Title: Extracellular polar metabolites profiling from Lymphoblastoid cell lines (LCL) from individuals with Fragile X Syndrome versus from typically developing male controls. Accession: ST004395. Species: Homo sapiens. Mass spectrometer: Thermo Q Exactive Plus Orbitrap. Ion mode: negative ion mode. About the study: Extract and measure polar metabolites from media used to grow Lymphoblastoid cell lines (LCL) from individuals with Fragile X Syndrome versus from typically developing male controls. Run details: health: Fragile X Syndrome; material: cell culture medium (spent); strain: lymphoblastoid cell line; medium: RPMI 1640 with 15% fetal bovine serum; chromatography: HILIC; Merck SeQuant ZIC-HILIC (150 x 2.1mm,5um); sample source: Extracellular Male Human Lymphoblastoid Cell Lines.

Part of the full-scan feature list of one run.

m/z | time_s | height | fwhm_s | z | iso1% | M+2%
90.008 | 439 | 7.9e5 | 89 | - | - | -
215.032 | 440 | 2.7e7 | 16 | 1 | 6 | 34
89.023 | 440 | 2.5e7 | 11 | - | - | -
179.055 | 440 | 2.5e6 | 16 | 1 | 7 | -
128.034 | 440 | 1.2e6 | 16 | - | - | -
165.004 | 440 | 6.2e5 | 20 | - | - | -
173.092 | 440 | 5.6e5 | 14 | - | - | -
167.020 | 442 | 2.1e7 | 11 | 1 | 5 | 1
96.968 | 442 | 1.9e6 | 9 | - | - | -
367.105 | 443 | 2.4e6 | 22 | 1 | 13 | 3
166.012 | 443 | 8.7e5 | 10 | - | - | -
209.787 | 443 | 7.2e5 | 14 | - | - | -
366.109 | 443 | 7.1e5 | 22 | - | - | -
210.786 | 443 | 6.5e5 | 10 | - | - | -
342.912 | 443 | 5.6e5 | 10 | - | - | -
207.789 | 443 | 4.9e5 | 13 | - | - | -
340.911 | 443 | 4.3e5 | 9 | - | - | -
165.040 | 445 | 1.9e6 | 13 | - | - | -
208.789 | 445 | 1.1e6 | 10 | - | - | -
90.026 | 445 | 1.1e6 | 24 | - | - | -
206.791 | 445 | 7.5e5 | 9 | - | - | -
283.030 | 445 | 1.4e6 | 7 | 1 | 4 | 4
319.007 | 445 | 4.9e5 | 7 | 1 | 17 | 52
162.841 | 446 | 7.6e6 | 7 | - | - | -
369.121 | 446 | 5.5e5 | 9 | 1 | 17 | 3
106.040 | 447 | 5.5e6 | 7 | - | - | -
131.035 | 447 | 9.0e5 | 10 | - | - | -
116.927 | 447 | 7.7e5 | 7 | - | - | -
121.051 | 447 | 5.8e5 | 6 | - | - | -
136.050 | 447 | 5.3e5 | 7 | - | - | -
130.888 | 449 | 3.2e6 | 7 | - | - | -
208.934 | 449 | 5.0e5 | 19 | - | - | -
138.874 | 449 | 4.9e5 | 16 | - | - | -
157.036 | 450 | 5.9e6 | 14 | 1 | 5 | -
132.867 | 450 | 7.9e5 | 19 | - | - | -
114.030 | 450 | 7.4e5 | 14 | - | - | -
136.876 | 450 | 4.8e5 | 12 | - | - | -
134.864 | 450 | 4.6e5 | 23 | - | - | -
98.966 | 452 | 1.8e6 | 22 | - | - | -
178.858 | 452 | 4.9e5 | 19 | - | - | -
174.860 | 453 | 4.7e5 | 19 | - | - | -
112.998 | 453 | 4.2e5 | 9 | - | - | -
284.049 | 453 | 7.1e5 | 13 | - | - | -
130.888 | 455 | 4.0e6 | 9 | - | - | -
128.891 | 455 | 3.3e6 | 16 | 1 | 14 | -
132.885 | 455 | 1.6e6 | 16 | - | - | -
94.924 | 455 | 9.7e5 | 19 | - | - | -
99.924 | 455 | 9.3e5 | 16 | - | - | -
180.859 | 455 | 8.1e5 | 19 | - | - | -
232.924 | 455 | 5.9e5 | 16 | - | - | -
177.859 | 455 | 5.8e5 | 17 | - | - | -
207.068 | 455 | 5.0e5 | 14 | - | - | -
89.023 | 456 | 2.6e7 | 12 | - | - | -
217.048 | 456 | 2.2e7 | 14 | 1 | 7 | 33
181.071 | 456 | 8.5e6 | 17 | - | - | -
96.968 | 456 | 4.2e6 | 14 | - | - | -
92.927 | 456 | 1.4e6 | 19 | - | - | -
286.912 | 456 | 5.0e5 | 16 | - | - | -
162.841 | 458 | 7.9e6 | 4 | - | - | -
166.834 | 458 | 4.2e6 | 20 | - | - | -
285.046 | 458 | 2.9e6 | 13 | 1 | 4 | 3
131.035 | 458 | 9.5e5 | 13 | - | - | -
371.136 | 458 | 6.2e5 | 11 | - | - | -
247.040 | 458 | 5.8e5 | 14 | 1 | 10 | -
144.865 | 458 | 5.5e5 | 19 | - | - | -
245.043 | 458 | 1.7e6 | 17 | - | - | -
164.838 | 459 | 9.2e6 | 19 | - | - | -
163.839 | 459 | 6.7e6 | 23 | - | - | -
165.836 | 459 | 6.6e6 | 23 | - | - | -
167.833 | 459 | 2.1e6 | 23 | - | - | -
168.831 | 459 | 1.5e6 | 22 | 1 | 15 | 10
290.088 | 459 | 8.1e5 | 9 | 1 | 17 | 2
182.074 | 459 | 5.9e5 | 16 | - | - | -
117.018 | 459 | 5.3e5 | 24 | - | - | -
155.910 | 459 | 4.5e5 | 19 | 1 | 15 | 75
89.023 | 460 | 3.5e7 | 7 | 1 | 4 | -
275.054 | 460 | 5.2e5 | 14 | 1 | 10 | 39
135.894 | 462 | 4.5e6 | 14 | - | - | -
200.806 | 462 | 1.8e6 | 22 | - | - | -
137.891 | 462 | 1.6e6 | 10 | - | - | -
198.808 | 462 | 1.2e6 | 22 | - | - | -
202.803 | 462 | 1.0e6 | 20 | - | - | -
138.889 | 462 | 4.2e5 | 34 | - | - | -
107.035 | 463 | 2.6e6 | 20 | - | - | -
153.868 | 463 | 1.6e6 | 9 | - | - | -
155.865 | 463 | 1.1e6 | 9 | - | - | -
197.807 | 463 | 4.5e5 | 13 | - | - | -
195.810 | 463 | 4.2e5 | 10 | - | - | -
89.023 | 466 | 3.1e7 | 7 | 1 | 3 | -
130.086 | 466 | 1.3e6 | 10 | - | - | -
80.964 | 466 | 6.3e5 | 33 | - | - | -
117.927 | 466 | 5.6e5 | 6 | - | - | -
131.035 | 466 | 5.2e5 | 6 | - | - | -
215.032 | 468 | 7.3e6 | 29 | 1 | 7 | -
308.099 | 469 | 9.4e5 | 18 | 1 | 13 | -
369.121 | 469 | 8.3e5 | 14 | 1 | 15 | -
217.029 | 470 | 2.6e6 | 29 | - | - | -
87.007 | 470 | 9.8e5 | 17 | - | - | -
71.012 | 470 | 6.3e5 | 9 | - | - | -
93.033 | 472 | 5.9e5 | 6 | - | - | -
116.927 | 473 | 6.0e6 | 33 | - | - | -
101.023 | 473 | 7.5e5 | 13 | 1 | 7 | -
118.050 | 475 | 4.3e6 | 10 | 1 | 5 | -
298.114 | 475 | 1.1e6 | 11 | 1 | 10 | -
130.086 | 476 | 1.2e6 | 7 | - | - | -
165.039 | 478 | 2.4e6 | 14 | 1 | 5 | -
71.012 | 478 | 7.3e5 | 7 | - | - | -
117.927 | 478 | 6.4e5 | 16 | - | - | -
88.039 | 479 | 3.9e6 | 6 | - | - | -
107.035 | 479 | 2.6e6 | 7 | 1 | 5 | -
132.056 | 479 | 1.1e6 | 22 | - | - | -
131.035 | 479 | 6.7e5 | 7 | - | - | -
122.035 | 479 | 5.4e5 | 13 | - | - | -
136.050 | 479 | 5.1e5 | 13 | - | - | -
120.056 | 479 | 4.5e5 | 14 | - | - | -
105.045 | 479 | 4.2e5 | 40 | - | - | -
131.053 | 479 | 4.2e5 | 7 | - | - | -
89.023 | 481 | 1.8e7 | 9 | 1 | 3 | 4
295.043 | 481 | 1.2e6 | 17 | 1 | 11 | 8
130.050 | 483 | 1.0e7 | 14 | 1 | 5 | -
101.023 | 483 | 1.0e6 | 6 | - | - | -
242.052 | 483 | 1.0e6 | 24 | 1 | 8 | -
143.034 | 483 | 5.5e5 | 30 | - | - | -
75.007 | 483 | 4.8e5 | 29 | - | - | -
310.115 | 484 | 2.8e6 | 10 | 1 | 13 | 2
367.105 | 485 | 1.1e7 | 20 | 1 | 13 | 3
366.109 | 485 | 2.8e6 | 21 | - | - | -
179.055 | 485 | 1.7e6 | 17 | 1 | 6 | -
130.086 | 485 | 1.3e6 | 6 | - | - | -
131.035 | 485 | 6.8e5 | 4 | - | - | -
547.169 | 485 | 8.0e5 | 15 | 1 | 19 | 5
154.061 | 486 | 2.9e6 | 33 | - | - | -
71.012 | 486 | 1.1e6 | 9 | - | - | -
85.028 | 486 | 6.1e5 | 31 | - | - | -
171.005 | 486 | 5.1e5 | 11 | - | - | -
113.023 | 488 | 2.1e6 | 30 | 1 | 6 | -
88.039 | 489 | 8.8e6 | 10 | 1 | 4 | -
127.050 | 489 | 3.5e6 | 6 | - | - | -
346.056 | 489 | 6.0e5 | 12 | 1 | 12 | -
76.969 | 491 | 1.4e6 | 36 | - | - | -
94.979 | 492 | 5.6e6 | 36 | - | - | -
325.125 | 492 | 3.5e6 | 10 | 1 | 11 | -
278.981 | 492 | 3.4e6 | 30 | 1 | 9 | 2
107.035 | 492 | 3.0e6 | 9 | - | - | -
130.086 | 492 | 1.5e6 | 9 | 1 | 8 | -
100.932 | 492 | 9.3e5 | 6 | - | - | -
195.050 | 493 | 5.7e6 | 17 | - | - | -
109.039 | 493 | 1.8e6 | 43 | - | - | -
131.035 | 493 | 7.7e5 | 7 | - | - | -
82.028 | 493 | 7.1e5 | 31 | - | - | -
87.007 | 493 | 6.9e5 | 10 | - | - | -
112.050 | 493 | 5.8e5 | 23 | - | - | -
124.050 | 493 | 4.3e5 | 6 | - | - | -
383.100 | 495 | 1.1e6 | 10 | 1 | 16 | 5
145.055 | 495 | 6.5e5 | 13 | - | - | -
127.050 | 498 | 9.7e6 | 14 | - | - | -
124.006 | 498 | 9.5e6 | 14 | 1 | 2 | 5
146.064 | 498 | 6.3e6 | 16 | 1 | 10 | -
313.113 | 498 | 2.0e6 | 19 | 1 | 11 | 2
292.059 | 498 | 5.6e5 | 14 | - | - | -
101.071 | 498 | 5.3e5 | 16 | - | - | -
145.061 | 499 | 1.1e8 | 16 | 1 | 0 | 1
167.043 | 499 | 8.4e5 | 20 | - | - | -
146.058 | 499 | 8.1e5 | 16 | - | - | -
114.018 | 499 | 6.7e5 | 7 | - | - | -
125.034 | 499 | 5.0e5 | 18 | - | - | -
107.035 | 500 | 2.0e6 | 6 | - | - | -
129.038 | 500 | 9.3e5 | 16 | - | - | -
128.053 | 500 | 5.3e5 | 7 | - | - | -
145.055 | 502 | 5.9e5 | 9 | - | - | -
244.987 | 502 | 4.5e5 | 16 | - | - | -
100.932 | 503 | 2.8e6 | 16 | - | - | -
115.919 | 503 | 2.0e6 | 17 | - | - | -
182.986 | 503 | 1.7e6 | 17 | - | - | -
134.894 | 503 | 1.6e6 | 29 | - | - | -
130.086 | 503 | 1.4e6 | 26 | - | - | -
200.997 | 503 | 1.1e6 | 16 | - | - | -
93.033 | 503 | 6.5e5 | 47 | - | - | -
98.023 | 503 | 5.9e5 | 51 | - | - | -
89.023 | 505 | 1.2e7 | 10 | - | - | -
131.045 | 505 | 1.2e7 | 14 | 1 | 5 | 2
94.979 | 505 | 6.4e6 | 14 | - | - | -
161.045 | 505 | 3.2e6 | 44 | 1 | 7 | -
76.969 | 505 | 1.5e6 | 74 | - | - | -
114.055 | 505 | 6.9e5 | 50 | - | - | -
80.964 | 505 | 5.9e5 | 30 | - | - | -
106.040 | 506 | 4.4e6 | 19 | - | - | -
107.035 | 506 | 2.7e6 | 13 | - | - | -
113.034 | 506 | 2.1e6 | 13 | 1 | 5 | -
132.056 | 506 | 1.3e6 | 19 | 1 | 8 | -
145.051 | 506 | 1.1e6 | 19 | - | - | -
114.018 | 506 | 1.0e6 | 7 | - | - | -
90.008 | 506 | 6.8e5 | 27 | - | - | -
118.040 | 506 | 6.6e5 | 7 | - | - | -
230.039 | 506 | 6.6e5 | 16 | 1 | 6 | 7
121.051 | 506 | 6.1e5 | 19 | - | - | -
130.040 | 506 | 5.3e5 | 14 | - | - | -
299.097 | 508 | 1.0e6 | 10 | - | - | -
216.023 | 510 | 4.7e5 | 10 | - | - | -
285.082 | 510 | 4.4e5 | 7 | 1 | 10 | -
